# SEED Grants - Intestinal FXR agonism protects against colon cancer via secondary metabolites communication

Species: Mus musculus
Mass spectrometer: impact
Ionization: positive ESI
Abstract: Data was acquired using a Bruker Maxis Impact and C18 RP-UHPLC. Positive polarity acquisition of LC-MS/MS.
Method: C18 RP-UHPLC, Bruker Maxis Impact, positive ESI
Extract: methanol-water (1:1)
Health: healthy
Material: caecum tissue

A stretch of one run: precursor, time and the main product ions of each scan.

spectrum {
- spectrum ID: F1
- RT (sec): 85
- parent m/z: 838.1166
93.9271;26,
144.0808;269,
161.1077;27,
162.0516;27,
171.0945;28,
174.1170;27,
217.0968;285,
218.0975;37,
219.1012;34,
333.1011;27,
369.1420;26,
584.9628;28,
621.8943;31,
622.0267;999,
623.0247;160,
632.0891;27,
640.0938;30,
646.1525;25,
682.2856;28,
699.9827;27,
717.2260;31,
828.0350;26
}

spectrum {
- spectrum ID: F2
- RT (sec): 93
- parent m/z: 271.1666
84.0851;79,
94.0641;121,
105.0716;75,
109.0818;145,
124.0416;73,
126.0913;68,
129.1018;72,
148.1126;57,
153.1359;79,
154.0830;133,
163.1183;60,
167.0242;197,
171.1106;104,
172.1366;59,
176.0880;60,
177.0108;70,
182.1151;70,
209.1288;106,
218.0692;60,
235.1524;70,
253.1580;70,
271.1667;999
}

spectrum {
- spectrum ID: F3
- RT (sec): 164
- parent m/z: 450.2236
84.0823;35,
112.1126;73,
113.1163;29,
121.0645;28,
131.0017;27,
136.0787;29,
162.0916;999,
163.0939;112,
173.1298;35,
174.0913;23,
182.0802;23,
190.0838;33,
204.1319;26,
208.0970;31,
253.0935;27,
275.1762;244,
276.1798;71,
303.1696;32,
337.1389;131,
338.1361;26,
391.2061;28,
403.2104;23
}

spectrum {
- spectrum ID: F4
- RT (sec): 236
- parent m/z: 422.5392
84.0816;619,
105.0696;769,
126.0968;659,
135.1006;615,
167.0179;999,
171.1143;849,
181.1012;584,
185.1272;684,
205.1011;699,
218.0704;544,
219.1431;599,
224.1503;674,
236.1434;595,
237.1660;644,
244.0731;575,
248.1353;564,
305.2299;944,
308.0857;844,
309.1878;609,
310.1478;569,
404.2459;744,
420.2528;595
}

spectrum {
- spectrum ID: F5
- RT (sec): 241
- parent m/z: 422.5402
95.0623;421,
119.0498;575,
127.9945;394,
130.0670;762,
131.0023;910,
145.0994;552,
149.0207;536,
156.0794;532,
163.0808;460,
164.0712;408,
167.0207;818,
173.0993;460,
188.0718;394,
207.1027;440,
211.1446;477,
213.1640;572,
220.1344;999,
222.0932;437,
232.1131;545,
253.1954;572,
332.9925;437,
378.2769;470
}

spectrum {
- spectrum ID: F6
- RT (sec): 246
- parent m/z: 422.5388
91.0589;444,
112.0359;383,
125.0956;467,
131.0014;959,
145.0990;863,
165.0325;427,
167.0210;945,
181.1172;450,
187.1483;440,
199.1486;460,
201.1123;569,
211.1484;481,
230.1191;617,
237.1617;606,
305.2232;972,
309.9902;450,
310.2171;525,
323.2349;999,
333.2230;498,
351.2278;904,
369.2385;867,
393.9855;460
}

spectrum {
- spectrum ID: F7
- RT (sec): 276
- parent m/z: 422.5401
98.9749;376,
111.0435;265,
113.0903;268,
123.1196;334,
126.0975;367,
131.0025;575,
149.0157;355,
151.1144;282,
160.1225;282,
167.0222;999,
181.1048;296,
191.1150;289,
199.1518;464,
226.9683;279,
278.2074;289,
284.1278;272,
300.9895;488,
308.2234;298,
331.9531;438,
353.2461;516,
364.7085;298,
371.2549;717
}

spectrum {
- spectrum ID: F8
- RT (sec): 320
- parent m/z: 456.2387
182.0980;117,
183.1025;999,
184.1072;111,
215.1766;25
}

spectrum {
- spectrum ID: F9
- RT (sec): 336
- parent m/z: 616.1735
140.0758;18,
199.1446;19,
224.1724;17,
268.1995;18,
384.1974;22,
439.3262;21,
457.9698;19,
484.1707;18,
498.1606;21,
499.1557;25,
499.6734;18,
523.3003;29,
525.3226;22,
539.9938;24,
555.1673;31,
556.1609;27,
557.1636;486,
558.1642;117,
559.1655;49,
576.6552;21,
614.1808;101,
616.1758;999
}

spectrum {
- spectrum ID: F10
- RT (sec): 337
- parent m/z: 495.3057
84.0805;75,
123.0829;71,
129.0737;80,
133.1029;143,
145.0767;73,
175.0344;91,
189.1266;111,
199.1404;106,
215.1768;236,
219.0190;98,
230.1621;81,
233.0690;75,
305.2930;86,
331.0717;77,
413.2361;89,
431.2463;160,
437.2674;86,
449.2630;91,
450.2670;83,
467.2653;71,
493.2772;88,
495.3051;999
}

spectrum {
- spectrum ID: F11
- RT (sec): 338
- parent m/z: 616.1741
159.0828;31,
245.1511;31,
247.1013;30,
279.0966;31,
343.3453;37,
351.1897;31,
357.2764;30,
431.2556;50,
447.2072;48,
467.2553;31,
523.2934;260,
526.3087;30,
555.1733;47,
555.3536;35,
557.1667;531,
558.1634;206,
559.1722;29,
565.3211;31,
571.2609;31,
614.1873;114,
614.2740;30,
616.1769;999
}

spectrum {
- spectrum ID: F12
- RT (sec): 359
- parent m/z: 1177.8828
339.2676;57,
357.2782;999,
358.2816;244,
359.2848;28,
375.2896;105,
376.2956;31,
767.5787;25,
785.5875;63,
786.5934;31
}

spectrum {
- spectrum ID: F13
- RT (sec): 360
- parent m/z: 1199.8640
413.2648;350,
414.2681;109,
415.2803;999,
416.2855;239,
417.2877;27,
433.2917;266,
434.2957;64,
473.2368;26,
807.5718;129,
808.5699;53
}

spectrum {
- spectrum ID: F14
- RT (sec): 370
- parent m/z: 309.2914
96.0680;117,
97.0141;30,
108.0690;48,
109.0744;142,
110.0803;26,
115.0606;28,
121.1028;36,
149.0633;26,
149.1073;26,
167.8582;30,
175.1050;35,
178.0536;28,
178.1381;25,
179.1488;27,
212.0121;25,
218.8686;36,
235.2150;65,
243.1462;25,
258.8600;25,
291.2780;999,
292.2827;450,
309.2903;55
}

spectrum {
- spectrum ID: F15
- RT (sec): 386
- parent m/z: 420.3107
123.0425;135,
131.0481;150,
137.0612;190,
145.0635;125,
147.0452;208,
149.0600;362,
150.0642;130,
161.0594;569,
163.0733;146,
164.0700;434,
165.0556;129,
175.0756;250,
189.0950;164,
193.0496;455,
194.0561;127,
226.2524;156,
357.2758;325,
361.2758;144,
374.3084;999,
375.3050;238,
376.3200;245,
420.3116;751
}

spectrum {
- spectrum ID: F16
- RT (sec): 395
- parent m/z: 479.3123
121.0968;17,
135.1136;17,
149.0944;34,
151.0759;16,
161.1071;20,
171.1106;23,
177.0813;23,
184.0770;19,
233.1529;40,
233.2067;17,
253.2132;18,
271.1938;16,
317.8301;18,
320.3053;16,
335.7004;16,
342.3058;48,
368.3733;18,
390.2933;16,
392.3326;19,
400.3230;30,
423.3243;18,
479.3133;999
}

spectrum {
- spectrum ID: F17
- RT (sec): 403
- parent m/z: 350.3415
91.0567;94,
93.0717;64,
95.0864;52,
96.0906;48,
97.0951;48,
107.0866;84,
117.0728;48,
123.0839;58,
148.9671;42,
148.9870;43,
150.1329;44,
155.0825;62,
157.0970;40,
180.1372;39,
192.8692;39,
216.0540;42,
305.2905;50,
319.2082;50,
333.1528;56,
333.2828;38,
348.3175;50,
350.3400;999
}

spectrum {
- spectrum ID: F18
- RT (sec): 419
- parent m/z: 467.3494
95.0535;59,
98.9841;331,
105.0688;46,
107.0492;71,
136.0769;49,
137.0027;48,
145.0990;47,
151.0747;131,
155.0085;600,
158.0596;54,
171.1144;66,
173.1309;64,
185.1303;50,
187.1484;84,
189.1625;86,
199.1447;61,
215.1439;57,
227.1797;52,
248.9377;59,
441.8528;49,
449.2560;50,
467.3496;999
}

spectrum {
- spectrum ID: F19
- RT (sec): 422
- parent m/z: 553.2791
87.0505;16,
122.0620;15,
133.1024;14,
220.0351;13,
246.1185;15,
328.2287;15,
427.2628;13,
435.2539;15,
453.2591;16,
465.2274;54,
479.2347;20,
480.2497;34,
481.2583;22,
509.2558;126,
510.2542;33,
522.2808;14,
525.2836;85,
526.2874;48,
535.2579;17,
537.2426;20,
551.3632;49,
553.2811;999
}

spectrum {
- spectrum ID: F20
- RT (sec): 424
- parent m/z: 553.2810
131.0880;17,
144.0641;25,
159.9873;19,
232.9598;22,
251.0490;22,
339.2229;18,
421.2035;21,
453.2621;19,
454.2740;20,
465.2333;92,
479.2552;27,
480.2254;18,
481.2617;26,
507.2356;19,
509.2509;148,
510.2567;45,
525.2836;77,
526.2806;35,
535.2762;47,
536.2791;22,
551.3774;20,
553.2789;999
}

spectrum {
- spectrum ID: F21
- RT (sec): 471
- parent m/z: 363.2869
130.9994;579,
134.9926;360,
140.9846;999,
142.9796;628,
142.9975;348,
148.9901;375,
149.0094;370,
153.9912;413,
157.0144;438,
161.0091;434,
165.0056;364,
166.9998;863,
169.0143;466,
170.9949;495,
174.9911;628,
182.9940;424,
185.0118;790,
189.0049;894,
191.0042;520,
209.0108;453,
229.0432;404,
363.2882;410
}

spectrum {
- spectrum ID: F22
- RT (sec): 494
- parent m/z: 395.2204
116.9835;234,
130.9994;191,
148.9614;350,
149.0112;175,
153.0192;181,
156.9786;191,
157.0157;230,
158.9939;199,
160.9922;188,
161.0131;195,
170.9945;321,
172.9890;165,
173.0104;325,
174.9906;999,
176.9852;408,
177.0055;407,
185.0108;176,
189.0056;916,
191.0005;173,
191.0195;219,
199.0230;174,
203.0222;250
}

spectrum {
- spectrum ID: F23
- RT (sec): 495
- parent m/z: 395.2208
116.9800;232,
131.0008;258,
143.0004;219,
145.0158;245,
148.9605;253,
157.0145;237,
158.9945;200,
161.0098;199,
170.9939;413,
173.0100;289,
174.9909;999,
176.9853;373,
177.0043;379,
179.0022;186,
181.0530;279,
185.0100;228,
189.0057;717,
191.0019;181,
199.0255;186,
203.0218;313,
349.1878;173,
367.1991;174
}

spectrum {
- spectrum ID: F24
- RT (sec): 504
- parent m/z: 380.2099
130.9984;377,
132.9954;267,
140.9864;294,
143.0006;581,
149.0096;360,
152.9996;335,
153.0226;873,
156.9795;300,
157.0155;393,
161.0102;273,
167.0345;350,
170.9944;600,
171.0335;239,
172.9896;252,
174.9904;638,
185.0102;999,
189.0045;786,
195.0682;321,
199.0254;512,
203.0206;435,
217.0337;389,
337.1664;234
}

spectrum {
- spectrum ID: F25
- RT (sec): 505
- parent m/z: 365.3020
96.0826;37,
97.1022;33,
98.0612;33,
110.0608;98,
112.0769;70,
122.0621;59,
123.0436;47,
128.0699;300,
140.0709;999,
154.0858;45,
240.2692;227,
251.0827;272,
252.0885;113,
253.0959;84,
290.2836;98,
304.2972;38,
306.3148;75,
308.2910;51,
322.3116;42,
332.2976;36,
340.3163;35,
350.3052;249
}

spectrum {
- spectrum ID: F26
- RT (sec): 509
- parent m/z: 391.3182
98.9756;58,
105.0731;48,
110.0608;60,
111.0427;70,
120.0880;74,
122.0577;68,
128.0700;465,
129.0668;53,
140.0709;999,
166.0870;91,
172.9875;52,
178.9918;50,
184.8785;51,
184.9746;56,
190.0217;46,
228.9757;56,
252.2410;46,
266.2835;274,
316.2986;148,
348.3266;68,
376.3182;108,
389.2522;96
}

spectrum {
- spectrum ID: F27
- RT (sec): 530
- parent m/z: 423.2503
116.9836;120,
145.0165;127,
148.9604;168,
158.9942;119,
167.0377;108,
170.9971;243,
173.0082;213,
174.9905;999,
176.9846;281,
177.0044;252,
178.9998;107,
181.0512;154,
185.0110;245,
189.0055;797,
191.0017;178,
195.0668;133,
203.0219;169,
205.0158;105,
209.0812;145,
377.2221;141,
395.2308;186,
403.2142;119
}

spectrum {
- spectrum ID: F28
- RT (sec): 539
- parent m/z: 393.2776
98.0643;62,
108.0802;60,
110.0596;115,
112.0785;82,
115.9678;51,
128.0699;218,
136.0745;46,
140.0697;772,
141.0757;56,
149.0244;999,
150.0311;51,
158.9926;49,
167.0490;46,
184.0774;59,
187.0244;45,
191.1791;78,
192.0644;57,
203.0998;53,
268.3019;142,
318.3192;105,
334.3472;99,
378.3371;214
}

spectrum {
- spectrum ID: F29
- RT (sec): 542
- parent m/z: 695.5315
204.0869;23,
252.2605;27,
264.2677;46,
272.2660;23,
282.2771;196,
283.2800;28,
300.2861;131,
301.2925;70,
509.1896;36,
510.1952;25,
536.5059;107,
537.5120;28,
551.5186;27,
554.5145;999,
555.5139;363,
556.5152;85,
557.5187;21,
621.3176;38,
622.3115;49,
675.5935;20
}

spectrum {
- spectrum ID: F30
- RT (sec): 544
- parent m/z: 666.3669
147.1208;37,
213.1644;48,
215.1464;70,
223.0509;125,
271.2056;96,
279.1147;149,
321.0310;38,
335.1805;69,
377.0927;32,
397.0651;34,
433.1536;137,
434.1621;42,
453.1196;113,
454.1235;46,
509.1841;549,
510.1858;89,
565.2448;165,
566.2540;48,
621.3085;999,
622.0308;36,
622.3114;376,
623.3167;82
}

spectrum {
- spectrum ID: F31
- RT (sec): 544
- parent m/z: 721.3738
101.0703;321,
123.0797;26,
177.1334;32,
184.0725;62,
280.1206;26,
341.2972;21,
415.1027;24,
622.1804;30,
667.2118;44,
677.1802;21,
677.2385;46,
678.2690;23,
683.2321;999,
684.2339;217,
685.2232;42,
701.2196;22
}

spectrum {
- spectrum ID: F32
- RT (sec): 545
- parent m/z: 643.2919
95.0481;9,
95.0839;7,
122.9720;6,
144.0663;7,
183.0671;7,
223.0531;11,
224.0501;8,
243.0627;7,
253.0578;8,
279.1110;9,
280.1165;8,
309.1187;11,
345.3138;7,
359.0387;6,
375.1794;8,
398.0782;7,
455.1273;10,
510.1870;17,
511.1940;17,
511.2688;6,
602.2186;7,
643.2913;999
}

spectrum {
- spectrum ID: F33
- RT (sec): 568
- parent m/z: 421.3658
110.0758;34,
146.9854;46,
149.0225;41,
166.0681;34,
167.0462;49,
174.1402;38,
193.0426;36,
200.8810;36,
209.0526;57,
232.1034;37,
235.0866;69,
238.0771;88,
239.0860;90,
251.0809;999,
252.0905;109,
308.1520;112,
309.1600;285,
321.1620;210,
322.1616;79,
350.1974;103,
419.3581;47,
421.3611;115
}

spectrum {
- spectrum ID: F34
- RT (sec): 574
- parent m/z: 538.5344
203.0478;6,
252.2696;16,
254.2900;8,
264.2679;21,
265.2655;5,
266.2541;5,
270.2782;22,
282.2794;98,
283.2833;21,
284.2954;35,
285.2967;7,
300.2906;86,
301.2932;7,
342.3154;8,
522.5403;7,
538.5342;999
}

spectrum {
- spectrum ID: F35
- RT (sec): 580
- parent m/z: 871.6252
117.0904;739,
216.1256;277,
233.1740;773,
329.1929;329,
331.2099;569,
371.2412;356,
389.2501;765,
390.2546;260,
447.2943;500,
505.3363;999,
563.3719;578,
603.4111;264,
621.4189;654,
622.4206;353,
623.4421;285,
679.4550;360,
680.4727;392,
737.5062;685,
795.5402;636,
853.5789;464,
854.5807;309,
871.6325;285
}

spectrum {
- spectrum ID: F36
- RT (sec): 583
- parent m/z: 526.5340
95.0867;20,
102.0570;16,
126.0926;16,
142.9392;38,
165.9918;17,
175.1494;28,
184.0970;16,
190.0435;20,
223.0582;19,
251.2371;19,
269.9277;18,
271.2795;18,
312.2497;17,
324.0683;16,
336.9408;18,
402.8046;16,
438.7609;19,
488.4899;16,
523.5986;31,
524.5114;33,
526.5359;999
}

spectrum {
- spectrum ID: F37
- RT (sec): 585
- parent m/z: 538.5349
107.0837;23,
176.0658;21,
226.2495;31,
230.1654;19,
240.2350;29,
240.2695;70,
247.2387;19,
252.2691;161,
253.2628;19,
256.2613;45,
264.2652;52,
265.2555;41,
266.2848;26,
270.2795;207,
282.2802;199,
283.2801;38,
284.2965;103,
300.2876;149,
312.2874;19,
506.4914;112,
524.4990;190,
538.5342;999
}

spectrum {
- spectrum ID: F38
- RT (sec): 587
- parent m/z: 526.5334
142.9374;141,
144.9932;43,
188.9045;31,
221.1339;31,
290.0688;36,
300.2803;31,
313.1085;39,
372.2791;36,
446.3090;46,
509.3458;43,
524.4619;35,
524.5297;47,
526.5358;999
}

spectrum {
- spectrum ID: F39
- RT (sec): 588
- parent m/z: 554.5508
81.0705;49,
111.0693;51,
197.1852;58,
211.0623;55,
240.2687;53,
252.2665;55,
259.1740;46,
262.2448;59,
264.2686;212,
265.2601;66,
270.2777;93,
280.2660;45,
282.2814;186,
283.2833;97,
286.2766;48,
296.2971;50,
298.3103;72,
300.2897;257,
314.3026;144,
475.2037;46,
552.5491;999,
552.6411;47
}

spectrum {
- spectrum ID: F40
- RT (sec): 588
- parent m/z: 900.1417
117.0933;610,
137.1059;272,
157.1222;334,
175.1353;341,
233.1776;423,
291.2214;272,
313.1950;273,
389.2444;430,
447.2931;999,
505.3344;856,
563.3835;606,
564.3867;485,
564.4967;329,
594.5175;249,
621.4142;622,
679.4604;821,
680.4677;315,
737.5043;641,
795.5502;846,
796.5505;261,
853.5983;288,
854.6003;391
}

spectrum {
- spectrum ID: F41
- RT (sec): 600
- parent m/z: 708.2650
317.0432;28,
333.0810;43,
433.1198;57,
435.1246;28,
471.3489;68,
551.3373;30,
579.5129;54,
580.5156;27,
611.1978;27,
651.2092;85,
653.2019;40,
667.2369;999,
667.7393;46,
668.2400;433,
669.2336;537,
669.7349;27,
670.2364;240,
671.2137;66,
685.2311;43,
686.2685;30,
687.2358;33,
708.2591;50
}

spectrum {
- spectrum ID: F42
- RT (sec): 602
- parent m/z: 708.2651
315.0559;29,
333.0705;40,
433.1164;23,
471.3429;37,
611.1723;27,
651.2070;61,
653.2003;22,
654.2024;20,
667.2382;999,
667.7369;46,
668.2394;344,
668.7354;50,
669.2331;490,
670.2399;112,
671.2208;39,
685.2445;87,
686.2448;25,
687.2428;23,
708.2602;37
}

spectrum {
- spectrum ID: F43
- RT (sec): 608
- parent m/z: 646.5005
233.1744;134,
331.2094;158,
389.2496;489,
400.2640;109,
405.2716;115,
429.2769;107,
438.2912;135,
438.7900;106,
445.2825;110,
447.2940;414,
467.3138;155,
496.3353;181,
503.3176;118,
505.3338;411,
506.3336;137,
563.3727;216,
564.3890;102,
578.5118;999,
579.5209;290,
621.4225;428,
622.4243;200,
643.6102;109
}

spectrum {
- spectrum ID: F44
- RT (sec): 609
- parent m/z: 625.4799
176.0611;20,
204.9751;28,
274.9362;21,
289.9427;25,
353.9488;22,
354.9402;22,
371.9706;23,
393.9742;57,
415.9702;28,
475.9952;41,
477.9916;43,
540.0081;131,
541.0164;52,
558.0212;34,
559.0209;39,
622.0291;999,
623.0319;504,
625.4779;138
}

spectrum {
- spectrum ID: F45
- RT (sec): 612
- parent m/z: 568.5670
252.2642;120,
254.2841;185,
264.2679;191,
266.2855;764,
268.2602;163,
280.3002;159,
282.2779;928,
283.2843;303,
284.2951;999,
285.3015;162,
298.3119;226,
300.2882;524,
310.3114;430,
311.3120;116,
312.3282;317,
328.3192;459,
534.5257;586,
535.5250;129,
552.5346;881,
553.5435;257,
566.5626;906,
568.5690;641
}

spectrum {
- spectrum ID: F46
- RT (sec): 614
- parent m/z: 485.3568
119.0088;528,
120.0142;59,
140.0658;50,
259.0725;71,
297.1748;57,
411.3197;112,
412.3177;81,
482.4952;57,
485.3605;999
}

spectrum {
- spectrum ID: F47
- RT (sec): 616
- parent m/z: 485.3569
120.0100;235,
135.0807;285,
235.1734;206,
412.3339;211,
425.3312;292,
483.3660;298,
485.3562;999
}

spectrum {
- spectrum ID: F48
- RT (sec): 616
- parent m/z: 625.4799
185.9512;21,
217.1519;22,
269.9390;27,
331.2240;29,
351.9437;20,
391.9692;21,
392.9791;22,
393.9651;41,
413.9767;29,
455.9837;32,
476.0021;26,
477.9969;55,
540.0055;196,
541.0062;52,
558.0156;32,
559.0151;24,
622.0295;999,
623.0356;392,
623.4500;26,
625.4794;558
}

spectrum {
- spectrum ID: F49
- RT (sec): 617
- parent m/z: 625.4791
125.9916;26,
212.9184;23,
244.9297;24,
247.2405;28,
289.9459;27,
290.9244;29,
291.9390;41,
309.9550;33,
331.2267;41,
331.9529;24,
394.9755;35,
413.9740;23,
475.9991;47,
477.9898;72,
479.0047;29,
540.0063;128,
541.0103;40,
558.0184;53,
622.0303;999,
622.1343;23,
623.0305;470,
625.4816;618
}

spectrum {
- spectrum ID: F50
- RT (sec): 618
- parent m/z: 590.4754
111.1152;40,
121.0991;75,
147.1265;39,
175.9887;36,
185.8850;34,
217.1055;33,
221.1514;35,
231.2580;34,
282.9710;32,
313.2973;60,
320.2574;35,
334.2186;37,
348.2447;36,
348.2715;32,
359.2947;48,
533.4678;49,
576.4398;56,
587.5599;34,
588.5333;44,
590.4755;999
}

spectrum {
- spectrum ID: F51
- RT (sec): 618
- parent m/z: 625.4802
107.1121;27,
206.9729;28,
226.9788;25,
245.9450;27,
269.9322;38,
292.9297;28,
329.9576;32,
331.9559;31,
351.9650;29,
395.9598;36,
413.9794;41,
455.9857;35,
456.9957;32,
475.9944;28,
477.9861;95,
540.0031;120,
541.0096;30,
558.0212;38,
559.0170;24,
622.0284;999,
623.0334;502,
625.4763;270
}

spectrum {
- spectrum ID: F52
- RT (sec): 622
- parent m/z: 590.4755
106.0562;67,
164.0696;48,
184.8881;52,
216.9294;44,
280.3002;71,
284.8067;48,
295.1067;46,
322.9926;47,
325.3391;46,
348.2543;147,
349.2641;49,
407.0207;46,
533.4484;55,
554.5366;43,
571.5200;43,
572.5477;58,
588.4789;52,
588.5476;115,
590.4751;999
}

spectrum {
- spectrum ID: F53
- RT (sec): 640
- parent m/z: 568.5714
119.0863;699,
147.1096;519,
162.0437;799,
172.0363;806,
198.0046;566,
221.1572;526,
252.2663;932,
268.2677;759,
280.2956;813,
282.2792;866,
300.2931;759,
304.9929;593,
310.3172;999,
513.3876;939,
553.5068;706,
566.5536;626
}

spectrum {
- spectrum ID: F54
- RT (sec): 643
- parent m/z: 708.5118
439.2017;76,
495.2684;940,
495.3511;32,
496.2740;302,
497.2740;64,
525.3510;26,
551.3300;917,
552.3345;327,
553.3362;54,
554.3600;32,
607.3921;999,
608.3965;350,
609.3970;109,
621.4282;32,
663.4547;615,
664.4590;375,
665.4629;72,
666.4541;27,
706.1477;303,
706.4819;412,
706.8218;203,
708.5055;29
}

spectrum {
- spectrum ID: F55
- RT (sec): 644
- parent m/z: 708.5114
383.1450;33,
439.2038;150,
440.2166;45,
495.2657;875,
496.2706;291,
497.2686;38,
551.3291;999,
552.3324;356,
553.3331;64,
607.3914;858,
608.3948;338,
609.3998;46,
663.4534;479,
664.4572;247,
665.4601;55,
706.1515;126,
706.4791;159,
706.8182;71
}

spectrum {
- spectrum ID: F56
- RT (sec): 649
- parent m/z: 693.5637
132.9917;34,
155.9730;34,
209.0580;31,
233.1705;30,
237.1059;30,
353.2610;79,
386.9867;29,
417.2320;31,
424.7660;32,
511.8777;32,
632.5514;35,
693.5612;999
}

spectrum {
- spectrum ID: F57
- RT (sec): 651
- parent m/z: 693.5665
138.9118;61,
196.8661;56,
230.0168;59,
342.7697;55,
353.2701;107,
358.7523;70,
359.2303;54,
457.0256;54,
514.3571;57,
579.3093;65,
607.4474;64,
693.5651;999
}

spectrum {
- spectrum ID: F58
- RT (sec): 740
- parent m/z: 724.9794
120.0786;33,
560.9966;30,
562.0110;35,
582.0137;103,
602.0229;60,
603.0246;32,
622.0307;35,
637.9531;40,
661.9528;27,
663.9387;84,
681.9521;127,
682.9542;27,
683.9524;273,
684.9505;53,
685.9576;71,
701.9583;999,
702.9650;116,
703.9620;419,
704.9664;45,
711.9603;147,
713.9460;67,
724.9844;40
}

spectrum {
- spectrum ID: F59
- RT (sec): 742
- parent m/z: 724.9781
120.0799;38,
129.1046;33,
136.0745;46,
199.0762;27,
430.2509;30,
560.9942;37,
582.0178;95,
583.0271;27,
602.0292;67,
637.9496;47,
663.9413;38,
681.9619;140,
683.9528;300,
684.9462;45,
685.9539;42,
701.9604;999,
702.9606;187,
703.9573;400,
711.9675;126,
712.9659;31,
713.9514;76,
724.9750;42
}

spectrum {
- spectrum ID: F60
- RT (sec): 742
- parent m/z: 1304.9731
248.9026;20,
394.8609;21,
683.9492;200,
684.9585;41,
685.9554;79,
701.9614;999,
702.9629;155,
703.9593;411,
704.9680;46,
711.9577;74,
712.9599;33,
713.9546;58,
714.9583;21,
1067.2571;22,
1227.2887;26,
1291.2306;24,
1304.9677;203
}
